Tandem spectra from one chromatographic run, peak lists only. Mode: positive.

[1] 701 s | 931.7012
843.6110:100 931.6947:96 847.6397:84 335.2172:65 844.6171:64 913.6860:50 653.4691:32 635.4705:32 914.6918:31 619.4722:31

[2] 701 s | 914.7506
783.6136:100 825.6543:55 914.7446:49 784.6071:41 782.6146:34 826.6608:30 317.2075:29 335.2195:29 822.6313:27 896.7431:24

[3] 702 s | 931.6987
843.6107:100 931.7002:93 844.6160:65 913.6852:55 335.2176:48 847.6440:37 845.6143:33 914.6888:30 917.7199:28 483.3461:23

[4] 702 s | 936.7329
847.6415:100 936.7387:94 848.6411:81 806.6388:64 918.7197:61 917.7206:60 809.6299:55 844.6142:54 933.7059:47 317.2074:44

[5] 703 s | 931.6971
843.6096:100 931.6998:75 844.6098:55 913.6884:40 335.2165:31 914.6884:23 802.5956:21 317.2068:20 845.6127:20 847.6403:18

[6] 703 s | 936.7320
806.6435:100 847.6455:99 807.6335:89 917.7186:68 844.6155:68 848.6445:63 936.7341:56 809.6171:45 335.2174:41 808.6227:39

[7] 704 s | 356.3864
354.4076:100 356.3911:16 338.3356:9 128.1468:6 338.3709:6 100.1155:6 134.9996:5

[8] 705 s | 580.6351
578.6494:100 300.3253:94 580.6356:57 301.3277:26 562.6166:11 578.5653:11 282.3081:11 328.3587:10 268.3014:9 296.3267:8

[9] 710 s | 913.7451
783.6179:100 784.6201:58 913.7454:51 781.5903:33 782.5970:32 826.6635:30 785.6210:19 825.6581:17 501.3540:16 895.7218:14

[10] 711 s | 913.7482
783.6094:100 784.6158:57 825.6614:41 913.7515:38 826.6666:20 782.6036:20 781.6055:14 785.6221:13 577.5140:13 207.0989:13

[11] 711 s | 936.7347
807.6139:100 808.6128:62 809.6187:42 804.5856:26 806.6345:21 803.6089:20 933.7144:20 810.6375:17 936.7361:15 805.5919:14

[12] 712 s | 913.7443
783.6028:100 784.6265:66 913.7495:42 825.6525:26 785.6261:24 826.6517:21 527.3666:20 782.5926:20 895.7277:12 781.5932:12

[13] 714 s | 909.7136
781.5909:100 783.6063:56 782.5959:47 784.6077:28 909.7255:14 729.5896:12 501.3564:11 207.0964:11 780.6262:9 687.4754:8

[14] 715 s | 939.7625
809.6223:100 810.6277:41 807.6122:34 808.6185:32 939.7539:28 851.6788:27 811.6448:26 335.2198:26 527.3755:24 600.3995:11

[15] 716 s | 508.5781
508.5785:100 356.3867:35 357.3896:6 338.3749:4 284.3308:2 256.2976:2

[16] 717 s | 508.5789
508.5790:100 356.3870:35 357.3890:7 338.3761:4 284.3315:2 256.2990:2

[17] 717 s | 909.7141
781.5950:100 782.6019:34 783.6056:33 784.6443:10 909.7101:9 501.3545:8 525.3596:8 207.0968:5 597.3746:5 780.5800:4

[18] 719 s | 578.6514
578.6525:100 300.3257:99 576.6449:27 301.3280:21 270.3157:12 296.3329:10 267.2648:8 323.3290:6 239.2357:5 562.6384:5

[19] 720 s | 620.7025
620.7037:100 300.3243:19 618.6844:5 282.3163:4 540.0001:3 284.3262:3 301.3262:3 282.2761:3 604.6373:3 415.9645:2

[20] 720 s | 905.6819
781.5943:100 819.6046:24 782.6078:21 905.6874:15 887.6719:13 778.5930:11 779.6011:9 207.1025:8 820.6083:7 574.4902:6

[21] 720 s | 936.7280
807.6116:100 808.6100:60 809.6168:42 933.7128:25 804.5931:19 207.0974:18 810.6306:18 805.6187:18 806.5937:16 934.7105:13

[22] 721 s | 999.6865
325.2069:100 651.4636:31 804.6132:29 326.2149:29 337.1674:28 399.2516:25 931.6918:20 932.7006:20 327.2249:19 653.4753:16

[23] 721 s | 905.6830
781.5948:100 819.6028:54 905.6844:41 859.6313:29 782.5944:27 779.5949:25 820.5959:23 887.6549:23 654.4780:20 778.6071:18

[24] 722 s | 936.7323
807.6079:100 808.6137:48 809.6249:40 933.7037:28 805.6240:12 932.7039:12 527.3615:11 934.7198:11 525.3472:10 936.7334:10

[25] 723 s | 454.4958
300.3246:100 452.5173:65 301.3303:16 282.3103:9 328.3607:6

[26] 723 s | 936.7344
807.6128:100 808.6161:48 809.6213:21 933.7181:15 846.6281:12 932.6946:12 847.6343:12 810.6254:10 525.3573:9 806.6001:9

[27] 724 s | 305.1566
305.1573:100 221.0922:5 150.0941:5

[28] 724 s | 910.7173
781.5914:100 782.6060:52 783.6024:32 784.6552:18 907.7151:14 784.6124:13 907.6910:12 501.3570:10 823.6259:8 391.2826:8

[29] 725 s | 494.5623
494.5596:100 300.3251:14 240.2681:9 239.2361:8 338.3801:8 326.3493:8 309.8159:7 295.3015:6 243.2522:6 241.2789:5

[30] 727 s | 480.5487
480.5472:100 328.3581:27 356.3854:14 310.3430:7 329.3635:5 228.2673:4 256.2991:4 478.5263:3 284.3300:3 354.3687:3

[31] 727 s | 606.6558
606.6552:100 323.3303:9 296.3292:7 267.2648:7 328.3535:6 352.3944:6 604.6570:6 590.6608:3 354.3645:2 282.3154:2

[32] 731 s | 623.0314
540.0062:100 623.0321:84 620.7084:81 477.9865:37 558.0180:33 415.9690:21 475.9909:18 393.9712:17 455.9812:16 413.9764:11

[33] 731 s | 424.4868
424.4851:100 356.3895:11 340.3932:4 338.3843:3 357.3908:3 422.4696:3 256.2962:2 284.3301:2 200.2410:2 272.2857:2

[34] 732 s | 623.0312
623.0341:100 540.0042:90 620.7074:41 477.9857:37 558.0145:26 475.9917:25 393.9714:21 415.9751:15 455.9871:15 541.0038:13

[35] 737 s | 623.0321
540.0032:100 623.0348:100 477.9901:41 558.0184:31 475.9951:29 393.9666:26 415.9680:26 455.9881:18 413.9790:17 331.9506:16

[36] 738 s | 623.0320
540.0066:100 623.0318:84 477.9904:37 558.0165:37 393.9685:31 455.9888:30 475.9974:23 413.9769:19 331.9563:18 415.9700:14

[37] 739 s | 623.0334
540.0061:100 623.0316:83 477.9901:36 558.0193:28 455.9895:17 393.9724:16 475.9919:15 351.9584:13 415.9680:13 413.9743:12

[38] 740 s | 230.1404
230.1384:100 124.0881:78 107.0626:48 148.0855:31 189.1141:18 149.0820:15 172.0924:14 138.0581:6 191.0982:6 120.9674:6

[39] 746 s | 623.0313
540.0063:100 623.0322:97 477.9888:39 558.0176:33 393.9702:26 475.9923:24 455.9884:22 415.9724:16 541.0068:15 331.9544:14

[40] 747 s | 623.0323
623.0325:100 540.0063:98 477.9896:35 558.0159:33 475.9939:29 393.9702:26 455.9866:19 413.9768:18 331.9529:14 541.0093:13

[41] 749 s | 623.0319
540.0071:100 623.0327:93 477.9886:34 558.0173:28 393.9700:23 475.9933:20 455.9857:16 413.9756:14 415.9738:13 541.0079:13

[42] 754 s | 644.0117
644.0141:100 602.0198:14 238.9209:10 138.0540:7 239.1764:7 292.9652:7 320.8129:7 427.3525:7 452.3092:7 282.8806:7

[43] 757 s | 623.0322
540.0065:100 623.0339:94 477.9889:42 558.0180:30 475.9938:24 393.9712:24 455.9881:18 413.9767:16 415.9716:13 541.0089:12

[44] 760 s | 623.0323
540.0052:100 623.0322:88 477.9891:40 558.0172:33 475.9944:25 393.9702:24 455.9875:20 413.9770:16 415.9730:13 541.0089:12

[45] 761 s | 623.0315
540.0049:100 623.0312:91 477.9888:42 558.0146:35 475.9934:22 393.9694:22 455.9865:19 415.9717:14 413.9760:14 331.9543:10

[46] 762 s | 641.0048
602.0211:100 518.0173:26 603.0283:20 622.0285:20 601.9597:18 637.9754:18 641.0049:16 495.2385:15 318.2795:14 158.0134:14

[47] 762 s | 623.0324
540.0052:100 623.0317:89 477.9882:40 558.0159:34 475.9923:24 393.9689:22 455.9861:19 415.9719:15 413.9747:14 541.0071:13

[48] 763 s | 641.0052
602.0238:100 603.0287:31 641.0032:24 622.0233:13 601.9714:9 540.0253:7 554.4871:7 536.7295:7 623.0347:7 561.5845:7

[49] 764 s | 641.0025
602.0248:100 641.0082:32 622.0265:29 603.0183:25 455.9866:16 604.0262:10 582.0084:9 519.9856:9 250.9329:9 347.9389:9

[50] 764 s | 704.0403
644.0145:100 602.0212:21 645.0052:10 622.0319:8 615.9048:7 348.3062:6 592.1537:6 553.0601:6 623.0251:6 685.9732:6

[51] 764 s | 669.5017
622.0310:100 623.0343:28 602.0253:28 624.0400:9 603.0104:8 540.0138:6 629.0005:6 582.0095:5 366.1077:5 446.7884:5

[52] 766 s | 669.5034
622.0323:100 602.0276:25 623.0207:14 603.0182:10 604.0297:6 540.0092:6 427.1755:5 330.9485:5 587.6937:5 641.0013:5

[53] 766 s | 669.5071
622.0285:100 602.0241:24 623.0272:15 603.0207:9 659.9728:5 377.0230:5 477.9888:5 540.0187:4 483.8165:4

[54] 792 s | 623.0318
540.0056:100 623.0322:85 477.9891:39 558.0160:37 393.9703:24 475.9922:23 455.9870:20 413.9753:16 541.0069:14 415.9717:14

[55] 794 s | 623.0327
540.0048:100 623.0319:96 477.9880:41 558.0172:34 393.9698:24 475.9935:23 455.9854:21 415.9712:17 413.9776:15 541.0073:13

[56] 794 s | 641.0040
602.0220:100 641.0012:21 603.0204:18 579.1297:7 622.0383:7 625.0679:7 604.0262:6 542.7847:6 250.9268:5 582.0331:5

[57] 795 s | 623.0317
540.0059:100 623.0326:91 477.9892:38 558.0154:32 393.9708:22 455.9878:22 475.9939:21 413.9758:15 415.9714:15 541.0085:12

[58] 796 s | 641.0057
602.0227:100 603.0290:27 562.0032:12 582.0162:12 601.8491:10 601.9509:10 373.9579:9 521.7102:9 394.0283:9 623.0152:9

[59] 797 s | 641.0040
602.0312:100 540.0145:10 518.0050:8 582.0604:6 608.7902:5 617.9668:5 132.9885:4 613.0495:4 295.1993:4 603.0101:4

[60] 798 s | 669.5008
622.0319:100 623.0328:24 602.0198:16 539.9887:11 541.0085:10 393.9836:10 603.0255:8 375.8786:7 581.9999:7 621.9713:7

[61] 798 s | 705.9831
644.0125:100 602.0209:29 705.9901:23 645.0121:13 582.0158:7 538.0084:6 603.0255:6 188.9976:5 622.0449:5 685.9742:5

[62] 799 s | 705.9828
644.0169:100 705.9805:43 602.0290:36 645.0129:23 582.0076:17 622.0418:12 603.0244:12 646.0214:8 540.0082:7 525.2208:5

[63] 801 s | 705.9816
644.0126:100 705.9800:54 645.0155:28 602.0200:28 685.9799:14 395.9696:6 626.2838:6 614.9374:6 617.9823:6 547.5792:6

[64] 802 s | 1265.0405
644.0095:100 645.0239:21 622.0239:11 643.9339:7 718.8444:7 644.9769:7 1056.5656:5 345.8078:5 537.4853:5

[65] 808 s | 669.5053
622.0305:100 602.0303:35 623.0337:20 540.0166:9 353.9487:8 478.0044:8 354.7811:7 331.9517:7 519.9996:6 522.0099:6

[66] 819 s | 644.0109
644.0116:100 602.0205:80 582.0319:8 333.9326:7 554.1168:7 403.8751:6 456.0038:6 583.0505:6 319.1595:5 603.0175:5

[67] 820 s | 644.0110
644.0139:100 602.0278:49 603.0225:21 639.9666:16 582.0243:13 457.9916:10 519.0099:9 120.9798:8 509.8161:7 518.0092:7

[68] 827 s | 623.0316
540.0063:100 623.0320:87 477.9893:39 558.0177:31 393.9697:25 475.9933:24 455.9854:21 415.9716:16 413.9765:15 331.9522:13

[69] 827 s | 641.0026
602.0219:100 603.0219:22 641.0007:17 582.0077:10 637.9771:9 123.9940:6 290.9360:6 560.9731:6 571.9783:6 540.0060:6

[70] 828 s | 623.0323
540.0059:100 623.0320:88 477.9890:41 558.0159:33 393.9700:25 475.9917:24 455.9865:19 415.9730:16 413.9758:16 331.9527:13

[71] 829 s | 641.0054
602.0223:100 641.0016:28 603.0328:28 582.0113:21 540.0037:17 171.9561:12 637.9730:12 295.1889:11 337.2174:10 574.9497:9

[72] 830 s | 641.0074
602.0257:100 603.0355:20 582.0056:18 562.0165:9 152.0618:8 641.0134:7 436.7625:7 478.0099:7 379.9706:6

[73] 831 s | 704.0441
644.0112:100 602.0312:34 645.0173:23 622.0231:8 575.9566:7 582.0103:7 188.0054:6 506.0920:5 375.2252:5 677.9822:5

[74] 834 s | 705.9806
644.0100:100 705.9824:68 602.0220:68 622.0197:15 603.0193:13 582.0345:12 645.0374:11 646.0029:8 227.9945:8 685.9609:8

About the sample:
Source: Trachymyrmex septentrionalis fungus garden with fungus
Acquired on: maXis
Extract: dichloromethane-methanol 2:1
Material: fungus garden
Strain: JKS1884
Method: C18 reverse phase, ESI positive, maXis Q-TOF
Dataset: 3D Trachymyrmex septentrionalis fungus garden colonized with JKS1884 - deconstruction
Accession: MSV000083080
